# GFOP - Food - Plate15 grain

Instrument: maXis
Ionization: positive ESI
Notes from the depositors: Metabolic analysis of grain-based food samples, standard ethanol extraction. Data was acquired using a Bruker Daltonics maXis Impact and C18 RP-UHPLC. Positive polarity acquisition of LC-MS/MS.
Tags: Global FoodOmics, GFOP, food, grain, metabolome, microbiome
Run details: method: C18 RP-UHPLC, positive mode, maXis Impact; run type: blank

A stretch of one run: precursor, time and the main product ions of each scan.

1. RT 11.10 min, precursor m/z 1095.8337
1008.659 6
1007.644 13
309.277 9
308.266 23
307.263 100
281.243 5
264.237 5
263.238 19
245.227 8
195.122 6
163.149 5
133.088 10

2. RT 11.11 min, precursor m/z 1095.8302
1008.643 7
1007.646 11
657.962 5
309.275 6
308.267 21
307.263 100
264.241 5
263.237 14
245.226 16
239.147 5
133.087 8

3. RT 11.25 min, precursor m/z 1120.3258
1120.330 53
1052.684 5
1051.681 8
351.286 5
309.276 5
308.267 23
307.263 100
263.238 18
245.228 11
239.149 4
195.123 5
147.113 4
133.084 8
109.101 5

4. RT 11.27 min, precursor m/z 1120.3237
1120.324 44
1051.678 6
309.280 5
308.268 19
307.264 100
263.236 14
245.229 6
195.122 6
177.111 4
133.087 5
89.059 5

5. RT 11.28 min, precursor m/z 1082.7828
1079.066 4
585.393 5
309.272 7
308.267 22
307.264 100
264.239 5
263.238 24
246.231 4
245.225 11
239.149 6
177.108 6
147.119 4
133.086 13
89.061 6

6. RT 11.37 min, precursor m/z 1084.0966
1084.101 41
585.406 6
309.276 8
308.267 27
307.263 100
281.252 5
264.239 5
263.236 18
245.227 13
239.148 6
195.120 5
151.113 5
135.116 4
133.087 13

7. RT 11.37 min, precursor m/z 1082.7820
926.576 4
351.292 5
309.269 8
308.269 25
307.263 100
283.175 5
263.237 25
245.223 10
239.148 6
133.087 12

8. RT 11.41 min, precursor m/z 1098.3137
1098.315 76
1051.678 4
1008.645 6
1007.652 15
309.277 7
308.266 21
307.263 100
263.237 21
245.225 10
239.148 5
133.084 6
89.062 5

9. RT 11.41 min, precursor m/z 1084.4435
1084.432 35
325.270 4
309.276 7
308.266 25
307.262 100
264.237 4
263.236 13
245.227 7
239.150 5
195.124 5
177.110 7
133.087 5

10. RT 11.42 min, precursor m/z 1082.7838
1079.737 6
1079.422 5
585.406 4
309.275 6
308.268 18
307.263 100
264.244 5
263.236 24
245.227 9
239.148 8
177.109 6
161.127 5
133.084 11
89.058 6

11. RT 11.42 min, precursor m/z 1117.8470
1114.779 6
1114.444 9
1114.113 14
1113.782 14
1052.681 7
1051.683 10
309.277 10
308.265 22
307.263 100
264.241 6
263.236 14
245.229 8
133.087 10
89.059 6

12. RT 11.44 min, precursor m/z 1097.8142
1097.812 56
1008.650 9
1007.649 17
657.459 4
309.277 7
308.267 24
307.264 100
281.250 6
263.237 19
245.228 12
133.088 7

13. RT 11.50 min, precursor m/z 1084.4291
1084.429 33
821.616 5
629.426 4
308.268 19
307.263 100
283.172 6
264.239 5
263.237 20
245.227 10
239.151 4
177.115 6
133.087 6

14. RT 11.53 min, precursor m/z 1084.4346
1084.431 45
673.453 5
351.290 8
309.276 7
308.268 24
307.264 100
283.179 8
263.237 21
245.226 8
239.150 5
195.122 5
177.115 5
133.085 16
89.061 5

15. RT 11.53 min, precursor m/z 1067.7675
1064.725 8
1064.403 7
1064.296 13
1064.059 7
1063.793 11
865.637 5
309.268 6
308.265 23
307.263 100
264.243 5
263.239 11
245.227 7
239.148 5
133.086 9

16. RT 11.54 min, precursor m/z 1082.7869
1079.425 6
1079.068 4
926.100 4
585.401 4
309.274 7
308.266 18
307.264 100
283.178 5
263.238 19
245.227 12
239.148 8
195.125 7
133.086 9

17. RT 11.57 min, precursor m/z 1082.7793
1079.755 10
1079.404 6
1079.088 6
309.273 6
308.267 23
307.263 100
283.174 6
263.236 20
245.227 10
239.148 6
177.111 6
161.129 5
151.097 5
133.086 8

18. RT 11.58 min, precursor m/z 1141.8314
1141.842 24
1095.708 5
1084.102 5
309.269 5
308.266 23
307.264 100
264.238 5
263.236 15
245.226 9
133.086 6

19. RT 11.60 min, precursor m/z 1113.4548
1113.448 27
1052.675 4
1051.684 5
351.290 4
309.277 4
308.267 19
307.264 100
263.237 14
245.227 10
239.148 6
195.124 5
177.113 5
133.085 9

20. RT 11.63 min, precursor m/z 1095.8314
1008.657 7
1007.649 12
309.274 4
308.267 17
307.264 100
263.236 16
245.225 9
133.086 4

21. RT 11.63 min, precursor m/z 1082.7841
1079.086 6
585.393 5
311.294 4
309.274 7
308.267 21
307.264 100
289.253 5
283.172 4
264.244 6
263.237 20
245.227 8
239.147 4
195.123 6
133.087 11

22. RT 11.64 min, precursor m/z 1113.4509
1113.445 22
1051.670 7
309.278 6
308.269 21
307.263 100
264.244 5
263.240 12
245.227 9
239.147 4
195.123 4
133.083 9
109.101 4

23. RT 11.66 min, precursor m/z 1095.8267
1093.750 5
1051.671 5
1008.656 7
1007.647 11
309.276 7
308.267 26
307.264 100
281.246 5
264.239 5
263.237 22
245.226 5
133.086 8

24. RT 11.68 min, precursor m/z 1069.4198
1069.425 43
1067.760 6
910.678 5
866.627 5
865.641 6
821.611 7
309.271 6
308.266 28
307.263 100
283.173 5
263.237 16
245.226 11
239.147 6
133.085 12

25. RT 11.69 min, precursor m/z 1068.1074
1065.063 7
1064.719 8
1064.392 13
1064.296 6
866.642 5
865.634 8
822.627 6
821.608 6
308.267 30
307.263 100
263.237 16
245.227 10
239.150 10
133.085 14

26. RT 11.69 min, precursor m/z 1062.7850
1062.789 42
1060.736 8
1060.077 13
1059.740 8
1059.383 8
865.635 8
309.271 10
308.267 16
307.263 100
263.238 17
245.226 22
177.113 9
133.088 9
89.060 7

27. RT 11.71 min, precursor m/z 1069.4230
1069.425 43
1067.765 7
865.637 7
821.612 11
309.277 6
308.268 19
307.264 100
263.235 13
245.225 12
239.148 7
195.125 6
177.113 7
133.086 9
89.060 8

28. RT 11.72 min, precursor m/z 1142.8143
1096.694 4
1095.692 5
309.276 5
308.264 13
307.264 100
263.235 19
245.231 8
147.118 4
133.086 6

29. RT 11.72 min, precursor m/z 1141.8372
1141.836 33
351.293 5
309.277 8
308.266 24
307.263 100
289.251 5
264.239 5
263.236 13
245.225 9
239.151 6
177.111 5
133.086 8

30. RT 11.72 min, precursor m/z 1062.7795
1062.786 33
1060.082 7
1059.750 6
1059.405 11
1059.055 12
1058.728 10
309.272 6
308.268 20
307.263 100
263.237 21
245.228 13
239.143 8
133.088 11
89.062 7

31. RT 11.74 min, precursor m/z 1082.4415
1079.728 5
1079.407 7
1079.085 12
585.398 5
351.291 7
309.275 7
308.269 19
307.263 100
264.244 5
263.239 15
245.227 10
239.147 12
133.086 9
123.115 4

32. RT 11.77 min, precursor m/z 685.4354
685.435 100
665.460 2

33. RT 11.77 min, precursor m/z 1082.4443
1079.413 5
1079.071 9
1078.742 5
629.422 5
541.362 5
309.273 6
308.268 23
307.262 100
263.235 23
245.225 11
239.149 5
177.111 7
151.106 4
133.086 12

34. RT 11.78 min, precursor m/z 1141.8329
1141.835 24
1096.689 4
1084.097 5
309.283 8
308.266 21
307.264 100
281.246 5
263.237 20
245.226 6
239.152 4
133.084 6

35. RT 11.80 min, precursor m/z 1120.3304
1120.325 75
1118.789 7
1117.093 6
1052.696 6
1051.667 10
309.277 10
308.269 21
307.264 100
263.238 10
245.228 11
239.148 5
195.120 6
177.114 5
133.086 7

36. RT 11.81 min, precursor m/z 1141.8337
1141.833 34
1084.434 4
333.275 4
309.276 7
308.265 24
307.263 100
283.177 4
281.249 5
263.239 18
245.225 7
195.125 4
133.085 8
89.060 4

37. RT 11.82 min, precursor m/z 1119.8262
1119.825 44
1118.116 5
1117.763 5
1052.672 7
1051.682 10
919.598 5
309.280 6
308.266 20
307.262 100
264.238 4
263.236 15
245.224 10
195.123 6
133.086 8

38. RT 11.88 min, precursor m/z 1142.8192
1142.825 45
309.274 9
308.266 17
307.264 100
264.243 4
263.236 15
245.228 8
239.149 5
195.121 6
177.112 4
165.164 4
133.086 8
109.102 4

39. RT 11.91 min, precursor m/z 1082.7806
1079.419 9
1079.077 9
585.398 6
541.360 6
309.271 9
308.268 28
307.264 100
283.178 8
263.236 17
245.227 11
239.149 10
195.122 7
133.083 11
89.060 7

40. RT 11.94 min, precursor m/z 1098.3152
1098.315 100
1051.664 5
1009.652 4
1008.653 9
1007.652 13
309.282 6
308.267 19
307.263 96
281.249 6
263.237 16
245.227 12
239.151 5
133.086 6

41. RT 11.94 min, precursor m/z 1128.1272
1128.127 45
1098.305 5
309.279 6
308.267 26
307.264 100
289.255 5
283.259 4
263.238 21
245.228 7
195.124 4
177.115 4
165.167 4
134.090 4
133.087 11

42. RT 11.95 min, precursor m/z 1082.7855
1079.748 6
1079.407 6
1079.079 5
327.201 5
309.275 5
308.268 19
307.263 100
263.238 15
245.227 11
239.150 6
195.123 5
135.116 5
133.083 6
89.058 5

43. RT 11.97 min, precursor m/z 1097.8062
1097.810 81
1051.675 4
1009.655 5
1008.648 10
1007.642 17
309.278 6
308.265 29
307.264 100
263.238 25
245.225 15
239.145 6
163.147 4
133.087 9

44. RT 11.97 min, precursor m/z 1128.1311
1128.122 38
309.271 8
308.266 26
307.264 100
283.177 7
263.236 21
245.228 8
133.088 8

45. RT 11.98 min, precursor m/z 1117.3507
1114.782 11
1114.449 14
1114.122 29
1113.786 40
1113.450 26
1113.120 14
1052.681 9
1051.676 18
308.265 27
307.264 100
263.234 13
245.226 7
195.123 8
133.087 11

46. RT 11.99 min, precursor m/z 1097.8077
1097.813 81
1051.670 5
1008.647 9
1007.655 16
351.292 5
309.278 5
308.267 23
307.263 100
264.241 6
263.236 23
245.226 14
177.110 5
133.086 8
109.102 5

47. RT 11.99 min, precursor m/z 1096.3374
1094.092 5
1093.759 4
1051.668 5
1008.658 10
1007.648 17
657.453 5
309.276 6
308.263 22
307.264 100
264.240 4
263.237 16
245.226 13
133.085 8

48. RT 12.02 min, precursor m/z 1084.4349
1084.433 55
1082.766 6
1082.086 5
351.291 5
308.267 26
307.264 100
283.176 5
264.241 6
263.239 20
245.228 11
239.150 8
177.113 4
133.087 8
89.060 6

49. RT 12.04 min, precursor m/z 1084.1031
1084.096 45
1081.755 5
309.274 7
308.269 24
307.263 100
283.177 8
263.236 23
246.229 4
245.227 12
239.146 6
177.112 6
133.086 12
89.060 8

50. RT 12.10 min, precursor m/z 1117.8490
1114.787 11
1114.465 21
1114.118 27
1113.782 26
1113.453 11
1052.692 8
1051.675 12
309.278 17
308.268 19
307.264 100
263.237 21
245.228 10
195.122 5
133.086 10

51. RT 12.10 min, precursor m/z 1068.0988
1065.073 11
1064.731 8
1064.403 13
1064.299 10
1064.063 9
865.631 8
821.620 6
309.278 12
308.263 26
307.263 100
263.237 18
245.227 13
133.084 11
123.118 6

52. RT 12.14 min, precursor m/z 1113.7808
1113.785 37
1052.679 5
1051.681 5
679.472 5
309.273 5
308.268 23
307.264 100
263.236 16
245.227 10
195.122 5
133.086 7

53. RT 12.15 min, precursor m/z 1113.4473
1113.444 27
1052.688 6
1051.677 6
351.296 5
309.276 9
308.267 22
307.263 100
283.171 4
281.249 5
263.236 16
245.226 11
239.147 6
195.124 7
133.088 5

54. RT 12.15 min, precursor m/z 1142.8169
309.278 6
308.268 22
307.263 100
263.237 9
245.226 6
133.087 8

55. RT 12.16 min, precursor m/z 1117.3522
1114.788 8
1114.442 15
1114.108 28
1113.776 40
1113.452 28
1113.124 9
1052.684 7
1051.677 12
309.273 6
308.265 20
307.263 100
263.239 16
245.225 10
133.088 7

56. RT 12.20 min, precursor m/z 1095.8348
1094.090 5
1093.745 5
1008.645 10
1007.651 16
309.275 5
308.267 19
307.263 100
263.237 23
245.225 11
133.085 6

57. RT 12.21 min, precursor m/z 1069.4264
1069.425 53
1067.752 10
865.622 5
821.609 8
541.366 5
309.278 5
308.265 15
307.263 100
264.240 6
263.237 18
245.226 8
239.146 6
137.135 5
133.086 8

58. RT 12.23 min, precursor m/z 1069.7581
1069.757 62
1068.081 7
1067.741 10
865.639 9
822.622 7
821.615 7
309.273 8
308.268 26
307.263 100
263.239 15
245.226 9
177.113 8
133.086 10
109.100 6

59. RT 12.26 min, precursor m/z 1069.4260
1069.422 57
1067.733 8
1067.396 6
866.642 6
865.640 7
822.614 5
821.614 10
309.279 6
308.267 27
307.264 100
263.236 9
245.227 13
239.150 6
133.088 14

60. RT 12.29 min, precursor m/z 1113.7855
1113.784 38
1112.105 6
1111.805 5
1051.676 5
309.273 6
308.264 25
307.263 100
283.177 6
263.239 14
245.225 8
239.150 6
195.122 6
133.085 7
